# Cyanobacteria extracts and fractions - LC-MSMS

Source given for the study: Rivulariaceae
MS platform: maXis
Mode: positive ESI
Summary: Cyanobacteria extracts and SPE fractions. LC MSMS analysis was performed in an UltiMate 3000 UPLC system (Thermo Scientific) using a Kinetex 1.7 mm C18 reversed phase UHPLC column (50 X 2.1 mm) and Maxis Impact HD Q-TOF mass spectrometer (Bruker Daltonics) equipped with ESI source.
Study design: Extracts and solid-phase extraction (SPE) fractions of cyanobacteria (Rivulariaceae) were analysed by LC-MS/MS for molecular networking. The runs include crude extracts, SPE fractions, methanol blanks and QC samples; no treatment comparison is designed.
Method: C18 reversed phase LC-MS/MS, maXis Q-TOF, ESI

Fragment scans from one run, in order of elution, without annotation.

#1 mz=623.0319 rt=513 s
289.9307 [6] 331.9439 [8]
351.9500 [7] 393.9650 [14]
413.9706 [11] 415.9665 [10]
455.9829 [16] 457.9796 [6]
475.9908 [16] 477.9854 [27]
540.0038 [73] 541.0077 [10]
558.0151 [22] 623.0318 [100]

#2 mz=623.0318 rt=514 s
289.9303 [5] 331.9449 [9]
351.9506 [8] 353.9478 [4]
393.9635 [18] 413.9704 [10]
415.9663 [10] 455.9842 [14]
475.9891 [15] 477.9875 [30]
540.0038 [78] 541.0054 [8]
558.0150 [26] 623.0314 [100]

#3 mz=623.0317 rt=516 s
269.9249 [5] 289.9300 [5]
331.9440 [9] 351.9510 [7]
393.9643 [19] 413.9700 [12]
415.9659 [11] 455.9826 [13]
475.9898 [18] 477.9855 [30]
540.0038 [81] 541.0073 [10]
558.0153 [25] 623.0319 [100]

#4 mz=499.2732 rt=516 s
162.8796 [7] 182.8723 [6]
184.8678 [27] 190.8804 [5]
226.9351 [10] 242.8289 [7]
252.8623 [9] 284.8004 [19]
285.8045 [10] 346.7776 [5]
497.2742 [13] 497.3820 [10]
499.2700 [100]

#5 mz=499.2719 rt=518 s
80.9127 [2] 90.9431 [2]
158.9383 [3] 159.9419 [1]
162.8834 [2] 184.8680 [14]
226.9355 [2] 252.8603 [2]
284.8011 [4] 302.8164 [2]
459.2571 [2] 497.2784 [2]
499.2703 [100]

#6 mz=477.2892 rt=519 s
91.0201 [7] 147.0919 [13]
148.0970 [5] 176.9908 [8]
184.8661 [13] 205.0272 [5]
253.0276 [100] 254.0346 [18]
271.0383 [7] 307.0978 [11]
309.0929 [67] 310.0986 [25]
365.1588 [41] 366.1628 [9]

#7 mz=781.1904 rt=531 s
107.9378 [2] 184.8716 [4]
226.9322 [3] 282.8100 [2]
284.8015 [6] 299.0495 [3]
342.7627 [3] 355.0616 [3]
356.0622 [2] 357.0579 [5]
361.0215 [2] 429.0873 [2]
431.0959 [2] 781.1900 [100]

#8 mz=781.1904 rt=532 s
107.9380 [2] 184.8685 [2]
223.0469 [3] 284.8015 [3]
299.0488 [2] 300.0507 [3]
301.0521 [3] 342.7659 [1]
355.0598 [7] 356.0605 [3]
357.0591 [4] 410.7541 [2]
431.0822 [2] 781.1900 [100]

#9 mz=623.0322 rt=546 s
331.9435 [9] 351.9508 [7]
353.9473 [6] 393.9629 [19]
413.9709 [11] 415.9674 [10]
455.9825 [18] 457.9785 [5]
475.9898 [20] 477.9865 [35]
540.0036 [75] 541.0073 [9]
558.0156 [25] 623.0318 [100]

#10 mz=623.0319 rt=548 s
289.9304 [5] 331.9446 [10]
351.9502 [5] 393.9623 [17]
413.9713 [12] 415.9656 [9]
455.9851 [12] 457.9802 [6]
475.9886 [15] 477.9855 [28]
540.0038 [85] 541.0067 [10]
558.0161 [26] 623.0315 [100]

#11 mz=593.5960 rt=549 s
90.9432 [5] 309.3168 [19]
310.2999 [100] 311.3031 [28]
327.3267 [24] 328.3320 [7]
593.6005 [7]

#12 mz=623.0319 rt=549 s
289.9304 [4] 290.9132 [4]
331.9439 [8] 351.9492 [6]
393.9633 [19] 413.9726 [12]
415.9667 [12] 455.9823 [13]
475.9905 [18] 477.9861 [30]
540.0039 [83] 541.0067 [9]
558.0152 [23] 623.0325 [100]
